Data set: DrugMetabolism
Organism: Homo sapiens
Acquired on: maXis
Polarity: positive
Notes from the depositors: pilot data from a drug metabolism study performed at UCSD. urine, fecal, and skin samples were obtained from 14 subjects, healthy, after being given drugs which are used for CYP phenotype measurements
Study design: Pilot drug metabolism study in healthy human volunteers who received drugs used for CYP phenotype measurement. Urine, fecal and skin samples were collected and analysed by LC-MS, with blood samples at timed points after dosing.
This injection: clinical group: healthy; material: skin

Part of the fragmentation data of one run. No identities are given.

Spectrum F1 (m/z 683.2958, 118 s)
181.0998|8,285.1201|14,286.1251|6,337.1093|29,338.1093|29,342.1624|7,353.1208|8,365.1357|48,366.1399|42,367.1476|16,436.1957|9,445.0602|7,446.2338|8,448.0969|8,472.2455|6,472.9880|6,484.6746|6,526.2375|7,531.7298|11,550.2035|8,579.5001|7,590.0374|6,622.0233|10,661.6211|8,665.3265|9,681.2585|6,681.7805|6,683.3036|100

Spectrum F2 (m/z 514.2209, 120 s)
147.0736|11,148.0588|17,183.1152|16,197.0798|18,217.0876|9,235.0869|9,239.0251|9,267.1079|14,285.0737|8,293.0995|9,305.2737|11,309.1248|9,333.0779|8,337.1014|100,338.1198|14,339.1242|11,361.1268|10,383.1147|9,417.2183|10,427.1982|9,436.1543|12,440.6940|13,455.4862|12,458.3640|10,469.0721|10,505.2083|8,505.7079|12,506.5776|10

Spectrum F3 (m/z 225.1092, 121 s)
85.0594|5,113.0707|3,129.1172|6,147.1166|3,149.0562|3,153.0602|5,156.9176|2,165.0660|3,166.1438|4,167.0971|4,169.9541|3,173.1290|2,179.1064|4,185.0174|3,192.0593|3,206.0509|3,207.0882|3,225.1073|100

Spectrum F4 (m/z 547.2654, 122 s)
233.0766|8,337.1063|100,338.1068|23,392.2020|3,455.0565|3,458.2183|3,525.2307|3,547.2666|29

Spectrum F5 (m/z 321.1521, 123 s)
87.0388|5,120.0732|3,125.0569|5,131.0660|4,149.0900|4,165.0749|4,174.1127|5,183.0687|4,189.0530|4,199.0909|6,228.9463|4,228.9683|8,247.1720|6,254.0866|4,255.1369|4,264.1412|6,267.0790|4,267.1685|4,274.1081|4,277.0792|4,280.1750|9,286.0413|5,296.9180|3,303.1452|48,319.0975|7,319.1575|7,319.2715|4,321.1534|100

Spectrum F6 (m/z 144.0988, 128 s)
81.0662|5,83.0798|6,84.9535|5,97.0950|15,125.0527|4,126.0028|6,144.0982|100

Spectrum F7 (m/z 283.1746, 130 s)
87.0391|4,89.0544|77,91.0597|4,105.0346|3,123.0532|4,129.0948|4,133.0820|100,134.0825|10,146.9717|4,151.0935|6,164.1057|4,168.0754|4,177.1107|19,178.1084|6,184.9424|4,195.1201|9,215.0190|4,224.9478|3,239.1405|4,240.1593|4,248.0611|5,267.1443|4,273.0975|4,276.8047|4

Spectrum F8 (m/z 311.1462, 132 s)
85.0245|3,86.0920|5,109.0594|4,118.0304|3,121.0054|4,127.1096|3,136.0745|6,140.0508|4,149.0765|5,162.9677|3,163.0308|4,188.1156|3,200.1407|4,226.1100|4,231.0300|3,255.1589|4,270.0033|4,275.1057|4,275.1374|4,278.1293|3,287.1476|3,293.1089|4,293.1448|6,294.1458|3,297.1492|5,304.1483|3,309.1378|21,311.1471|100

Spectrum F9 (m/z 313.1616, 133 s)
105.0289|5,115.0734|1,127.0420|2,147.0644|1,149.0304|2,149.0565|43,150.0582|3,193.0496|2,197.0945|1,197.1281|2,211.0536|2,242.0090|2,250.0556|2,293.1469|4,295.1418|2,311.0934|2,311.1488|14,313.1617|100

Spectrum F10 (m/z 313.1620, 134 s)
105.0290|3,149.0565|49,295.1617|1,311.1513|11,313.1620|100

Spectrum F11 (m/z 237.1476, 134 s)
84.0360|8,91.0492|7,93.0617|7,96.0857|8,107.0838|14,118.0588|8,121.0611|19,124.0771|13,135.0797|27,135.1219|10,139.0298|10,139.0555|7,147.1141|7,149.0580|8,149.0956|7,161.1258|7,163.0749|37,167.0664|14,168.0345|9,173.1292|10,194.1111|7,201.1185|18,201.1482|9,203.0606|8,209.0742|7,211.0525|9,219.1376|14,237.1445|100

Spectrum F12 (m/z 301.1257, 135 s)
83.0047|5,84.0763|9,95.0860|5,123.0401|5,127.0338|12,129.0805|5,135.0403|5,137.0583|14,153.0860|5,157.1310|6,173.0532|9,174.1101|5,183.1139|5,186.0438|6,193.1236|8,199.0062|5,199.0818|6,217.0550|6,239.0899|5,249.0834|6,253.0684|6,277.0341|6,283.0654|5,285.1673|5,289.0439|6,299.0990|8,299.1489|10,301.1241|100

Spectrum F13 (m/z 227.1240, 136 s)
86.0891|4,112.9599|3,113.0223|6,125.0564|7,136.0727|4,137.0558|6,149.0647|8,155.9770|3,162.0788|3,163.0887|3,163.1081|4,165.1037|4,167.0715|3,167.1082|3,168.1388|3,178.0341|4,181.0797|4,181.9485|6,182.0919|4,184.0356|6,184.0828|3,194.0466|3,204.0555|3,209.1090|5,210.1094|3,211.0865|3,221.0702|3,227.1246|100

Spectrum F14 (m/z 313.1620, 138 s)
127.0636|3,149.0571|100,150.0613|11,195.1722|3,201.0409|5,203.1247|4,222.0119|3,226.0699|3,260.0824|4,260.1279|4,291.1864|3,293.1606|4,295.1680|4,297.1765|4,311.1055|4,311.1447|36,313.1601|75

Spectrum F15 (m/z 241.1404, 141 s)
84.0469|4,86.0931|6,126.0494|9,127.0708|2,127.1071|2,129.0606|2,132.0998|21,135.0765|3,145.0929|2,147.0641|4,148.9973|2,151.1065|2,153.0883|2,159.0733|2,175.0750|2,179.1301|2,182.0698|3,196.1345|2,197.1279|12,207.0964|2,207.1364|4,213.1024|2,222.1198|2,224.1407|2,224.1714|2,225.1423|2,239.0357|2,241.1400|100

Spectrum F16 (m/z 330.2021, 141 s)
83.0427|6,83.0808|5,84.0405|5,97.0592|5,113.0665|5,127.0420|8,136.0719|36,141.0794|5,149.0575|46,150.0557|7,153.0907|6,154.1192|16,159.0714|24,161.0705|5,169.1403|6,172.1303|100,183.1104|10,184.1121|5,186.1379|6,197.1265|9,233.1479|6,243.0986|5,267.1041|6,283.0783|5,311.1075|7,315.0939|6,315.2271|6,328.2328|8

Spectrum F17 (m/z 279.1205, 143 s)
103.0333|4,109.0572|2,123.0809|2,125.0807|3,139.0453|14,153.1234|2,159.0637|4,163.0411|2,164.1050|2,179.0531|2,184.1293|4,185.1155|2,187.1315|2,191.0670|3,199.0249|2,202.0623|2,207.1746|3,221.1225|6,229.0864|3,237.1416|2,238.0331|4,243.1738|3,248.0775|2,256.0842|6,259.0963|4,271.1508|3,277.1795|2,279.1202|100

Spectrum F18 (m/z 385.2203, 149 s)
161.0848|2,174.0985|2,185.1654|1,188.1016|1,203.1462|1,209.1071|1,211.0882|1,216.0843|1,219.1156|1,223.0323|1,225.1097|1,239.0978|1,269.1520|1,272.1239|2,277.1164|1,287.0661|1,297.1301|1,305.6771|1,306.0869|1,307.0623|1,310.1647|1,323.2238|2,327.1446|1,328.1224|1,357.1371|1,367.2082|3,383.2083|12,385.2211|100

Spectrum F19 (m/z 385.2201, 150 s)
87.0961|1,101.0635|1,143.0919|1,176.0946|2,185.0501|1,188.1099|1,208.1017|1,209.0805|1,211.0854|2,219.1023|1,225.1006|1,245.0872|1,249.1231|1,273.1596|1,277.1656|1,279.1054|1,291.1978|1,297.1286|1,298.1126|1,306.1032|1,306.1718|1,309.8417|1,342.1043|1,347.1977|2,368.2132|1,383.2038|21,383.3070|1,385.2203|100

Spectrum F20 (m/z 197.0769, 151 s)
105.0283|8,109.0916|6,140.0383|6,146.0651|9,152.0069|7,154.1313|8,162.0444|8,163.0344|6,163.0992|5,167.0634|4,167.1025|13,172.9770|6,179.0979|8,197.0751|100

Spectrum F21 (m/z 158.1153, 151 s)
83.0803|100,84.0842|7,86.0909|14,93.0682|9,95.0795|6,105.0574|6,111.0577|9,111.0752|37,116.9703|5,133.0637|8,134.0425|8,138.0202|9,139.0708|20

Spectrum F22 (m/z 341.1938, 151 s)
120.0794|4,121.0382|7,155.0662|4,155.1049|11,163.0736|52,169.0719|4,171.1039|3,181.0502|9,183.1479|9,194.0548|3,197.0755|4,211.0962|5,211.1449|4,233.1683|4,245.1808|6,254.0760|5,294.1785|6,304.1592|4,305.1557|4,307.1925|4,321.1441|14,322.1531|5,322.2292|5,323.1579|7,323.1925|5,339.1163|16,339.1615|44,341.1933|100

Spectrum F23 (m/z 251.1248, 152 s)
121.0374|4,148.1137|4,152.1001|5,155.1033|3,159.1067|3,170.1020|2,172.9911|3,173.0617|5,174.0722|7,175.1130|3,177.0855|2,191.0199|4,191.0638|2,192.0713|4,192.1043|8,194.0868|3,196.1046|3,202.1296|3,206.0860|3,225.0412|3,232.1772|3,233.1168|3,235.0783|3,235.1301|3,237.0639|3,244.1288|4,249.0771|6,251.1239|100

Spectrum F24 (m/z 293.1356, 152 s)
83.0472|6,97.0608|7,111.0726|7,115.0506|6,119.0914|6,139.0502|13,143.0872|7,145.0962|5,149.0929|6,151.0531|6,152.0758|5,153.0456|5,161.0566|6,162.9621|5,175.0714|6,179.0652|7,188.0663|8,199.1002|5,202.0754|6,205.0864|6,205.1169|6,233.1337|13,237.1678|5,248.1365|8,255.1385|6,263.1250|5,291.1323|6,293.1323|100

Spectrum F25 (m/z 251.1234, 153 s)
91.0674|4,95.0887|4,107.0788|4,145.0957|4,156.0710|4,156.1008|6,161.1254|7,162.0878|6,163.1123|7,191.0303|4,193.1219|4,199.0617|5,199.1059|4,207.1397|5,217.1167|12,221.0653|4,228.0631|6,228.9687|5,232.0734|4,232.1259|5,233.1251|7,233.1626|6,235.1080|4,235.1285|4,235.1689|4,244.1148|5,249.1363|7,251.1229|100

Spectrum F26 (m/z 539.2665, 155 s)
81.0520|3,89.0520|3,113.0441|3,132.1064|3,149.0864|3,195.1028|3,267.1200|4,267.1562|10,269.1551|3,271.0439|3,293.1363|9,294.1191|3,295.1507|30,296.1309|4,311.1456|3,318.1147|4,337.1016|17,338.1172|5,340.0884|3,341.2044|4,345.1316|3,346.1205|4,346.1409|4,377.1513|3,409.0688|3,447.7095|4,482.2693|3,539.2664|100

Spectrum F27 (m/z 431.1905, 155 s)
97.0966|5,105.0236|6,133.0589|7,149.0565|6,156.1363|6,160.0375|6,181.0517|6,185.1273|6,189.0563|6,191.0817|6,224.1276|6,233.0771|17,240.0267|7,265.1553|6,283.1129|11,300.2068|6,301.0966|7,301.1240|9,349.7060|6,364.1849|6,365.1316|6,412.2364|9,415.1391|7,417.1438|6,429.1600|10,429.2292|9,429.2547|7,431.1924|100

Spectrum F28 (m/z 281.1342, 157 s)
108.0409|4,120.0797|5,121.0327|15,122.0393|4,123.0365|13,125.0824|4,127.0350|4,127.0798|5,133.1003|4,137.0900|4,139.0687|5,141.0891|4,142.0725|4,143.1041|8,151.0747|5,156.0119|13,165.0863|8,166.0737|4,191.0192|4,200.1240|4,217.1235|6,218.0877|5,234.0807|5,262.1305|5,263.1372|51,264.1423|5,265.1454|6,281.1383|100

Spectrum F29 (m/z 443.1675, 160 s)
97.0512|2,181.0484|2,185.0603|2,190.0873|2,197.1252|2,202.1104|2,217.1512|5,219.1406|2,233.0780|7,248.9470|2,249.1076|5,261.1059|3,270.2214|2,280.1826|2,287.0627|3,314.0917|3,328.1456|2,334.0967|6,342.1532|3,358.0993|3,414.7220|3,423.1704|3,424.2681|5,425.2284|2,440.2778|3,441.1819|5,441.2361|8,443.1689|100

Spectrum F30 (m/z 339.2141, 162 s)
156.1350|7,337.1049|100,337.1665|13,339.2136|80
